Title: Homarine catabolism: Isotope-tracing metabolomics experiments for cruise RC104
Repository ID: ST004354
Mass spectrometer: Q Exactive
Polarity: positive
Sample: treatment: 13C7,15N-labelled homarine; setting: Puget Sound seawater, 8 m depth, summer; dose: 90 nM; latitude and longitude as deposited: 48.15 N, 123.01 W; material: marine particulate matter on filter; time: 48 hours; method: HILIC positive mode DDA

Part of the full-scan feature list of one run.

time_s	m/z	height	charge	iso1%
1369	75.0559	6.0e4	-	-
1369	112.0507	8.9e3	-	-
1371	130.1589	9.6e3	-	-
1372	198.0089	3.8e4	-	-
1372	183.0804	8.6e3	-	-
1372	103.5513	8.2e3	-	-
1374	142.0476	1.2e4	-	-
1374	260.9970	9.4e3	-	-
1375	240.0216	3.2e4	-	-
1375	175.0534	9.8e3	-	-
1375	319.1135	9.7e3	-	-
1375	73.0402	8.3e3	-	-
1376	89.0795	1.6e4	-	-
1378	199.0058	5.6e4	-	-
1378	239.9846	2.5e4	-	-
1378	256.9753	1.2e4	-	-
1378	274.9976	1.2e4	-	-
1378	230.0842	1.0e4	-	-
1378	245.0195	9.7e3	-	-
1378	105.0742	9.2e3	-	-
1379	198.0006	8.9e3	-	-
1379	524.8960	8.0e3	-	-
1381	123.3942	1.0e4	-	-
1381	329.9782	1.0e4	-	-
1382	498.9143	1.2e4	-	-
1382	279.0009	1.1e4	-	-
1382	157.1334	9.1e3	-	-
1382	308.9898	7.6e3	-	-
1383	368.9572	1.3e4	-	-
1383	663.8598	1.2e4	-	-
1383	144.0429	9.7e3	-	-
1384	101.9845	4.1e4	-	-
1384	201.0298	1.6e4	-	-
1384	307.9558	1.4e4	-	-
1384	225.9838	1.1e4	-	-
1384	115.0595	9.7e3	-	-
1384	123.0550	8.6e3	-	-
1384	187.1262	8.2e3	-	-
1386	156.9823	3.7e4	-	-
1386	142.0477	1.8e4	-	-
1386	558.9168	1.1e4	-	-
1386	89.0601	1.0e4	-	-
1387	167.0612	1.0e4	-	-
1387	312.0157	8.2e3	-	-
1389	101.9845	5.1e4	-	-
1389	240.0216	3.8e4	-	-
1389	361.9187	1.4e4	-	-
1389	254.9984	1.4e4	-	-
1389	111.5410	1.3e4	-	-
1389	123.0151	1.1e4	-	-
1389	88.0891	1.0e4	-	-
1389	415.9808	9.9e3	-	-
1389	324.9674	8.2e3	-	-
1390	241.0185	3.9e4	-	-
1390	517.8904	1.8e4	-	-
1390	143.1541	1.2e4	-	-
1390	319.1140	9.2e3	-	-
1391	284.9875	6.1e4	-	-
1391	140.0041	4.8e4	-	-
1391	156.9823	3.7e4	-	-
1391	142.0478	2.5e4	-	-
1391	183.0780	2.0e4	-	-
1391	184.0290	1.9e4	-	-
1391	75.0940	1.5e4	-	-
1391	145.0186	1.2e4	-	-
1391	259.0202	1.1e4	-	-
1391	497.9176	1.1e4	-	-
1391	362.9268	8.6e3	-	-
1391	73.0784	8.3e3	-	-
1393	247.9601	3.7e4	-	-
1393	141.1384	1.9e4	-	-
1393	300.9650	1.8e4	-	-
1393	167.0430	1.3e4	-	-
1393	315.0031	9.6e3	-	-
1393	186.0164	9.5e3	-	-
1394	167.0492	4.7e4	-	-
1394	436.3413	4.0e4	-	-
1394	232.9834	3.5e4	-	-
1394	233.9801	3.3e4	-	-
1394	271.0076	1.9e4	-	-
1394	142.0035	1.6e4	-	-
1394	397.9703	1.3e4	-	-
1394	286.9850	1.2e4	-	-
1394	542.9393	1.2e4	-	-
1394	178.0227	9.6e3	-	-
1394	153.0327	8.0e3	-	-
1394	317.9290	7.6e3	-	-
1395	314.9972	5.6e4	-	-
1395	165.0638	3.7e4	-	-
1395	396.9694	2.8e4	-	-
1395	238.9878	2.4e4	-	-
1395	496.9166	2.4e4	-	-
1395	156.1494	1.9e4	-	-
1395	77.0391	1.8e4	-	-
1395	224.0364	1.7e4	-	-
1395	185.0257	1.4e4	-	-
1395	122.6880	1.4e4	-	-
1395	502.9138	1.1e4	-	-
1395	219.9705	1.1e4	-	-
1395	159.9745	9.9e3	-	-
1395	503.9104	8.4e3	-	-
1395	285.9884	7.9e3	-	-
1397	240.9978	6.4e4	-	-
1397	203.9931	2.6e4	-	-
1397	414.9798	2.3e4	-	-
1397	126.0203	9.8e3	-	-
1397	260.9969	9.0e3	-	-
1397	148.1118	7.9e3	-	-
1397	234.1332	7.7e3	-	-
1398	512.8942	1.3e4	-	-
1398	273.9392	1.3e4	-	-
1398	242.9954	1.3e4	-	-
1398	201.0010	1.1e4	-	-
1398	123.0654	1.1e4	-	-
1398	498.9141	1.1e4	-	-
1398	74.5311	1.1e4	-	-
1398	223.0206	9.6e3	-	-
1398	233.1213	8.2e3	-	-
1400	201.0387	3.8e4	-	-
1400	437.9959	1.8e4	-	-
1400	127.0172	1.4e4	-	-
1400	98.9887	1.4e4	-	-
1400	125.0469	1.1e4	-	-
1400	647.8825	1.1e4	-	-
1400	185.0573	9.3e3	-	-
1401	156.9825	4.2e4	-	-
1401	140.0666	3.1e4	-	-
1401	247.9828	3.0e4	-	-
1401	186.9607	1.7e4	-	-
1401	238.0345	1.0e4	-	-
1402	269.0100	6.3e4	1	26
1402	186.0357	1.7e4	-	-
1402	191.9569	1.4e4	-	-
1402	126.0349	1.3e4	-	-
1402	178.0139	1.1e4	-	-
1402	518.8919	8.6e3	-	-
1404	165.0638	3.4e4	-	-
1404	412.9469	1.8e4	-	-
1404	344.9548	1.7e4	-	-
1404	200.0340	1.5e4	-	-
1404	127.0725	1.2e4	-	-
1404	416.9772	1.2e4	-	-
1404	330.9747	1.2e4	-	-
1404	257.9617	1.1e4	-	-
1404	183.0325	1.0e4	-	-
1404	123.0659	9.9e3	-	-
1404	240.0139	9.7e3	-	-
1404	543.9402	7.8e3	-	-
1405	184.0565	4.9e4	-	-
1405	320.1089	1.5e4	-	-
1405	289.9838	1.4e4	-	-
1405	114.1045	1.2e4	-	-
1405	315.0036	1.1e4	-	-
1405	503.9107	9.0e3	-	-
1405	375.1153	8.5e3	-	-
1406	157.9792	5.1e4	-	-
1406	125.0195	5.0e4	-	-
1406	159.0075	4.8e4	-	-
1406	105.0447	1.5e4	-	-
1406	88.1125	1.2e4	-	-
1406	253.9519	9.4e3	-	-
1408	175.9809	9.7e3	-	-
1408	243.0160	8.9e3	-	-
1408	153.0504	8.4e3	-	-
1408	110.0602	8.1e3	-	-
1408	92.0431	7.7e3	-	-
1409	198.0092	4.0e4	-	-
1409	222.0570	1.6e4	-	-
1409	398.9669	1.3e4	-	-
1409	254.9652	9.8e3	-	-
1411	81.5210	1.5e4	-	-
1411	327.9432	1.2e4	-	-
1411	197.0167	9.9e3	-	-
1412	142.0035	1.7e4	-	-
1412	224.9870	1.2e4	-	-
1412	98.9906	8.1e3	-	-
1413	126.0412	6.4e4	-	-
1413	200.0419	3.3e4	-	-
1413	145.9341	2.7e4	-	-
1413	104.0494	1.2e4	-	-
1413	68.0501	8.7e3	-	-
1415	140.0147	2.3e4	-	-
1415	89.0714	1.6e4	-	-
1416	190.9561	5.0e4	-	-
1416	98.9950	4.7e4	-	-
1416	227.0178	3.1e4	-	-
1416	206.9337	2.7e4	-	-
1416	117.9813	2.2e4	-	-
1416	144.0516	1.8e4	-	-
1416	214.9019	1.7e4	-	-
1416	123.3941	1.3e4	-	-
1416	218.0025	1.0e4	-	-
1416	347.9388	9.0e3	-	-
1416	287.9509	8.4e3	-	-
1417	125.0195	5.1e4	-	-
1417	151.0350	4.5e4	-	-
1417	314.0001	4.4e4	-	-
1417	159.0154	3.3e4	-	-
1417	303.9281	1.1e4	-	-
1417	117.0054	1.0e4	-	-
1417	125.9862	9.2e3	-	-
1417	214.9356	8.1e3	-	-
1419	198.0092	3.3e4	-	-
1419	99.9876	1.7e4	-	-
1419	229.9495	1.6e4	-	-
1419	301.9514	1.4e4	-	-
1419	352.9795	1.4e4	-	-
1419	558.9168	1.3e4	-	-
1419	303.9586	7.9e3	-	-
1420	114.9554	3.7e4	-	-
1420	142.0035	2.0e4	-	-
1420	142.0016	1.5e4	-	-
1420	214.9710	9.4e3	-	-
1420	234.1334	8.0e3	-	-
1421	145.0969	3.1e4	-	-
1421	131.1178	2.5e4	-	-
1421	150.9762	1.4e4	-	-
1421	119.9948	1.2e4	-	-
1421	114.1045	1.1e4	-	-
1421	128.0706	1.0e4	-	-
1423	156.9825	3.8e4	-	-
1423	319.1140	1.2e4	-	-
1423	96.0239	1.1e4	-	-
1423	170.0962	9.5e3	-	-
1423	274.9975	8.3e3	-	-
1424	144.0308	2.1e4	-	-
1424	180.0726	1.5e4	-	-
1424	71.0691	1.2e4	-	-
1424	242.0193	1.2e4	-	-
1424	238.0345	1.1e4	-	-
1424	152.1280	7.8e3	-	-
1425	99.0406	3.9e4	-	-
1425	77.0391	2.9e4	-	-
1425	133.9665	1.4e4	-	-
1425	329.9636	1.2e4	-	-
1425	347.9386	1.1e4	-	-
1425	152.0360	9.8e3	-	-
1425	116.9884	8.3e3	-	-
1425	121.0189	7.8e3	-	-
1427	83.0176	1.5e4	-	-
1427	663.8599	9.9e3	-	-
1427	198.0006	9.8e3	-	-
1427	187.1261	8.1e3	-	-
1428	328.9773	6.2e4	-	-
1428	140.0041	4.1e4	-	-
1428	230.0841	1.3e4	-	-
1428	331.0103	1.2e4	-	-
1428	159.9745	1.1e4	-	-
1428	165.0507	1.1e4	-	-
1428	416.9773	9.7e3	-	-
1428	253.9518	8.8e3	-	-
1428	147.0076	8.0e3	-	-
1428	502.9141	7.9e3	-	-
1429	176.0252	3.7e4	-	-
1429	145.0275	3.3e4	-	-
1429	165.0638	3.0e4	-	-
1429	345.9413	2.3e4	-	-
1429	188.9231	1.7e4	-	-
1429	102.0288	1.5e4	-	-
1429	197.0166	1.0e4	-	-
1429	185.0573	1.0e4	-	-
1429	97.0844	9.8e3	-	-
1429	233.1217	8.9e3	-	-
1429	468.9044	8.5e3	-	-
1429	259.9386	8.3e3	-	-
1431	105.0449	2.2e4	-	-
1431	166.0719	2.1e4	-	-
1431	102.0133	1.8e4	-	-
1431	161.0405	1.5e4	-	-
1431	201.0204	1.2e4	-	-
1431	123.3939	1.1e4	-	-
1431	62.0244	8.9e3	-	-
1431	317.9289	8.6e3	-	-
1431	217.9818	7.8e3	-	-
1432	156.9825	4.4e4	-	-
1432	236.0737	4.1e4	-	-
1432	198.0093	3.7e4	-	-
1432	125.0708	3.3e4	-	-
1432	216.0050	1.5e4	-	-
1432	134.9633	1.3e4	-	-
1432	390.9388	9.4e3	-	-
1432	95.0188	8.7e3	-	-
1433	501.9129	2.0e4	-	-
1433	148.9432	1.3e4	-	-
1433	112.0996	1.1e4	-	-
1433	98.9903	1.1e4	-	-
1433	74.5311	1.0e4	-	-
1433	61.0421	9.0e3	-	-
1433	71.0297	8.7e3	-	-
1435	134.9987	1.8e4	-	-
1435	288.9998	1.4e4	-	-
1435	98.0603	1.2e4	-	-
1435	174.9928	9.7e3	-	-
1435	126.0203	9.2e3	-	-
1435	512.8942	8.7e3	-	-
1435	153.0327	7.7e3	-	-
1436	160.0122	3.8e4	-	-
1436	77.0391	3.5e4	-	-
1436	184.0748	1.9e4	-	-
1436	192.9537	1.5e4	-	-
1436	161.0588	1.4e4	-	-
1436	103.5509	1.3e4	-	-
1436	208.9668	1.2e4	-	-
1437	216.0956	6.6e4	-	-
1437	239.9637	3.3e4	-	-
1437	212.9381	2.8e4	-	-
1437	179.9965	2.8e4	-	-
1437	305.9612	1.3e4	-	-
1437	111.5409	1.3e4	-	-
1437	117.0510	1.2e4	-	-
1437	109.0762	1.2e4	-	-
1437	112.0507	1.1e4	-	-
1437	198.9373	1.0e4	-	-
1437	268.9766	1.0e4	-	-
1437	198.0547	8.8e3	-	-
1437	103.5522	8.8e3	-	-
1437	242.0192	8.2e3	-	-
1439	104.9080	4.1e4	-	-
1439	99.9709	3.3e4	-	-
1439	144.1381	3.2e4	-	-
1439	95.5459	2.4e4	-	-
1439	178.0227	1.0e4	-	-
1439	214.9356	1.0e4	-	-
1440	156.9825	2.8e4	-	-
1440	161.0499	1.9e4	-	-
1441	83.0379	6.5e4	-	-
1441	159.0613	4.8e4	1	14
1441	143.0549	2.7e4	-	-
1441	134.0123	2.2e4	-	-
1441	170.9251	1.9e4	-	-
1441	303.9584	1.3e4	-	-
1441	321.9002	1.2e4	-	-
1441	222.9167	1.1e4	-	-
1441	278.9096	9.9e3	-	-
1441	237.0005	8.4e3	-	-
1442	261.9457	3.0e4	-	-
1442	267.9760	2.7e4	-	-
1442	178.9625	2.6e4	-	-
1442	236.9528	2.4e4	-	-
1442	142.9961	1.9e4	-	-
1442	91.0279	1.6e4	-	-
1442	194.9400	1.5e4	-	-
1442	238.9503	1.4e4	-	-
1442	224.9870	9.7e3	-	-
1442	143.1541	9.3e3	-	-
1444	223.9864	2.8e4	-	-
1444	302.9245	2.3e4	-	-
1444	98.9904	2.1e4	-	-
1444	283.9534	1.6e4	-	-
1444	345.9152	1.5e4	-	-
1444	289.9577	1.3e4	-	-
1444	223.0962	1.3e4	-	-
1444	264.9090	1.2e4	-	-
1445	154.9476	6.0e4	1	13
1445	222.9521	3.6e4	-	-
1445	219.9890	3.2e4	-	-
1445	288.9238	2.9e4	-	-
1445	172.9582	2.3e4	-	-
1445	88.0234	2.2e4	-	-
1445	368.8961	1.4e4	-	-
1445	157.1333	1.3e4	-	-
1445	128.0192	1.3e4	-	-
1445	198.9617	1.2e4	-	-
1445	224.9496	1.0e4	-	-
1445	102.0665	9.8e3	-	-
1445	305.9353	8.6e3	-	-
1447	260.9116	6.4e4	-	-
1447	218.9549	2.5e4	-	-
1447	236.8967	2.0e4	-	-
1447	327.9172	1.5e4	-	-
1447	99.0920	1.2e4	-	-
1447	133.0971	1.1e4	-	-
1447	261.1539	9.8e3	-	-
1448	244.9342	5.9e4	-	-
1448	326.8832	4.0e4	-	-
1448	416.8697	3.4e4	1	34
1448	214.9017	2.2e4	-	-
1448	112.0871	2.1e4	-	-
1448	285.9272	2.0e4	-	-
1448	300.9040	2.0e4	-	-
1448	196.9732	1.9e4	-	-
1448	74.9759	1.2e4	-	-
1448	463.8278	1.1e4	-	-
1449	286.9239	2.1e4	-	-
1449	112.0758	1.6e4	-	-
1449	92.5415	1.4e4	-	-
1449	80.0500	1.2e4	-	-
1449	221.9863	8.9e3	-	-
1450	98.9905	3.7e4	-	-
1450	351.8990	1.8e4	-	-
1450	392.2869	1.4e4	-	-
1450	91.0546	1.3e4	-	-
1450	564.7905	1.2e4	-	-
1450	137.0499	1.2e4	-	-
1450	670.7543	1.2e4	-	-
1450	466.8349	1.2e4	-	-
1450	126.0661	1.1e4	-	-
1450	352.8954	1.1e4	-	-
1450	245.9682	1.0e4	-	-
1450	138.0660	7.8e3	-	-
